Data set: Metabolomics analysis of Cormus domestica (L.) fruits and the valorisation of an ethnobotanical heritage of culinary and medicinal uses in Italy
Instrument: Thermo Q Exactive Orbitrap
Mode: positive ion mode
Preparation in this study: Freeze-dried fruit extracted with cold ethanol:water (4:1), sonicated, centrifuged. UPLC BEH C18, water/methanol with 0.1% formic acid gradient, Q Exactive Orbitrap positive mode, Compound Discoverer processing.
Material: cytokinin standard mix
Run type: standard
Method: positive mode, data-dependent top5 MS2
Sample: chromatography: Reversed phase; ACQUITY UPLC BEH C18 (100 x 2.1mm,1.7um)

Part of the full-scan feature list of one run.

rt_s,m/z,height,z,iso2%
5,163.0600,1.3e6,-,-
5,119.9751,2.3e5,-,-
5,119.9504,1.9e5,-,-
5,172.9922,1.5e6,-,-
5,227.9381,3.9e5,-,-
6,117.1021,1.1e5,-,-
6,133.0646,1.1e5,-,-
7,191.0548,1.1e5,-,-
8,239.2367,1.3e5,-,-
8,273.1670,1.1e5,-,-
8,269.2110,9.9e4,-,-
9,103.0389,1.0e6,-,-
9,113.0232,8.3e5,-,-
10,143.0337,1.1e6,-,-
10,262.9849,1.3e5,-,-
10,140.0704,1.1e5,-,-
12,247.0124,9.9e4,-,-
12,108.0443,9.0e4,-,-
13,143.0337,1.1e6,-,-
13,135.1167,1.2e5,-,-
14,243.2317,1.1e5,-,-
14,181.1222,9.7e4,-,-
16,201.1483,1.0e5,-,-
16,157.0494,1.2e5,-,-
16,183.0257,1.0e5,-,-
16,100.0473,9.6e4,-,-
17,125.9609,1.0e5,-,-
18,282.9965,1.2e5,-,-
19,153.0543,3.4e5,-,-
19,154.0496,1.1e5,-,-
19,90.0549,1.0e5,-,-
21,143.0337,1.2e6,-,-
21,170.1174,1.3e5,-,-
21,174.0760,1.2e5,-,-
21,139.0501,1.1e5,-,-
21,284.9999,1.1e5,-,-
22,154.9555,1.7e5,-,-
22,204.0866,1.1e5,-,-
23,181.0286,1.4e6,-,-
23,198.9848,1.3e6,-,-
23,106.9918,1.2e6,-,-
23,158.0027,1.0e6,-,-
23,134.0392,9.2e5,-,-
23,152.9973,7.4e5,-,-
23,130.0078,6.5e5,-,-
23,203.0161,6.4e5,-,-
23,189.0005,5.9e5,-,-
23,195.0263,5.6e5,-,-
23,97.0075,4.5e5,-,-
23,117.9456,1.7e5,-,-
23,199.0573,1.7e5,-,-
24,162.9586,1.4e6,-,-
24,158.0124,1.3e6,-,-
24,265.0230,1.3e6,-,-
24,136.9530,1.2e6,-,-
24,191.0225,1.1e6,-,-
24,86.9926,1.0e6,-,-
24,109.0284,1.0e6,-,-
24,153.0070,9.7e5,-,-
24,166.9862,9.0e5,-,-
24,113.0188,8.9e5,-,-
24,90.9476,8.6e5,-,-
24,128.0191,8.4e5,-,-
24,106.9631,8.4e5,-,-
24,177.0069,7.8e5,-,-
24,137.0294,7.6e5,-,-
24,120.0197,7.4e5,-,-
24,181.0018,6.9e5,-,-
24,142.0348,6.4e5,-,-
24,126.9367,6.4e5,-,-
24,247.0124,5.8e5,-,-
24,147.0137,4.9e5,-,-
24,88.9524,4.9e5,-,-
24,132.9981,4.9e5,-,-
24,146.9441,4.8e5,-,-
24,186.9582,4.4e5,-,-
24,108.9582,4.2e5,-,-
24,107.0007,4.2e5,-,-
24,128.9336,3.9e5,-,-
24,123.0137,3.8e5,-,-
24,151.0450,3.5e5,-,-
24,110.0086,3.5e5,-,-
24,190.9792,2.9e5,-,-
24,174.9911,2.8e5,-,-
24,165.0243,2.7e5,-,-
24,112.9574,2.6e5,-,-
24,172.9425,2.1e5,-,-
24,135.9562,1.8e5,-,-
24,109.9586,1.4e5,-,-
24,192.9757,1.4e5,-,-
24,133.9589,1.4e5,-,-
24,194.9749,1.2e5,-,-
26,156.0420,1.1e6,-,-
26,157.0486,1.5e5,-,-
26,104.1069,5.0e5,-,-
26,173.0417,3.1e5,-,-
26,187.0572,2.4e5,-,-
27,106.0862,8.5e5,-,-
27,280.9955,8.1e5,-,-
27,279.9876,6.1e5,-,-
27,249.0455,3.7e5,-,-
27,282.9962,3.3e5,-,-
28,127.0726,6.6e5,-,-
28,150.1124,2.1e5,-,-
29,88.1120,1.1e6,-,-
29,154.0443,7.4e5,-,-
29,116.0705,5.9e5,-,-
29,224.1280,5.2e5,-,-
29,113.0345,4.7e5,-,-
29,127.0753,3.8e5,-,-
29,153.0546,3.7e5,-,-
29,144.1018,3.5e5,-,-
29,130.0862,3.1e5,-,-
29,131.0702,2.6e5,-,-
29,127.0500,2.1e5,-,-
29,171.9960,1.6e5,-,-
29,160.0967,1.5e5,-,-
29,151.0389,1.2e5,-,-
29,117.1022,1.1e5,-,-
29,215.1640,1.1e5,-,-
30,103.1310,1.5e6,-,-
30,122.9738,1.2e6,-,-
30,98.9841,8.0e5,-,-
30,222.1123,6.9e5,-,-
30,108.0807,6.1e5,-,-
30,124.0392,6.0e5,-,-
30,138.0913,5.5e5,-,-
30,138.0549,4.8e5,-,-
30,166.0862,4.7e5,-,-
30,132.1018,4.2e5,-,-
30,128.0705,3.9e5,-,-
30,172.1331,3.8e5,-,-
30,114.9640,3.7e5,-,-
30,144.1382,3.6e5,-,-
30,105.9711,2.9e5,-,-
30,231.0839,2.7e5,-,-
30,133.0607,2.7e5,-,-
30,241.9538,1.9e5,-,-
30,124.0756,1.9e5,-,-
30,117.9711,1.8e5,-,-
30,179.9917,1.8e5,-,-
30,146.1174,1.8e5,-,-
30,217.0681,1.8e5,-,-
30,72.9369,1.7e5,-,-
30,186.1487,1.6e5,-,-
30,157.0490,1.4e5,-,-
30,154.0497,1.3e5,-,-
30,102.0091,1.2e5,-,-
30,133.9589,1.2e5,-,-
30,108.0443,1.2e5,-,-
30,112.0757,1.2e5,-,-
30,142.9590,1.2e5,-,-
30,174.0760,1.2e5,-,-
31,107.0702,1.6e6,-,-
31,157.0833,9.5e5,-,-
31,89.0596,8.7e5,-,-
31,208.1331,8.4e5,-,-
31,191.0226,7.7e5,-,-
31,166.1226,7.0e5,-,-
31,146.1538,6.1e5,-,-
31,205.9874,5.9e5,-,-
31,151.0051,5.9e5,-,-
31,152.1280,5.5e5,-,-
31,180.1018,4.2e5,-,-
31,100.1120,3.7e5,-,-
31,169.0466,3.6e5,-,-
31,156.1382,3.5e5,-,-
31,214.9881,2.9e5,-,-
31,119.9868,2.9e5,-,-
31,130.0498,2.7e5,-,-
31,206.9949,2.5e5,-,-
31,160.0055,2.2e5,-,-
31,145.0261,2.2e5,-,-
31,195.0263,1.8e5,-,-
31,163.9560,1.7e5,-,-
31,128.1432,1.7e5,-,-
31,157.9776,1.5e5,-,-
31,167.0706,1.3e5,-,-
31,120.0443,1.1e5,-,-
31,143.0338,1.0e6,-,-
31,171.0333,6.9e5,-,-
31,126.9814,6.7e5,-,-
31,158.0124,5.0e5,-,-
31,163.9875,2.4e5,-,-
32,174.9755,1.4e6,-,-
32,176.9743,9.5e5,-,-
32,112.9657,6.7e5,-,-
32,171.9790,4.6e5,-,-
32,154.9555,2.6e5,-,-
32,139.0544,2.5e5,-,-
32,187.1328,1.6e5,-,-
33,180.0337,1.6e5,-,-
33,159.9819,1.5e5,-,-
34,284.9999,1.5e5,-,-
35,236.9903,1.4e5,-,-
35,155.0814,1.1e5,-,-
35,143.0337,9.6e5,-,-
35,113.0708,1.3e5,-,-
35,259.1471,9.3e4,-,-
35,127.0348,8.8e4,-,-
